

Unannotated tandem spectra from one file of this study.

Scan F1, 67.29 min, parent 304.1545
304.1538	100
287.1570	34
286.0888	21
274.1425	25
270.1104	23
258.1160	20
183.0656	21
156.1022	40
138.0912	61
121.0642	33
117.0518	22
112.0738	18
110.0968	28
103.0543	45
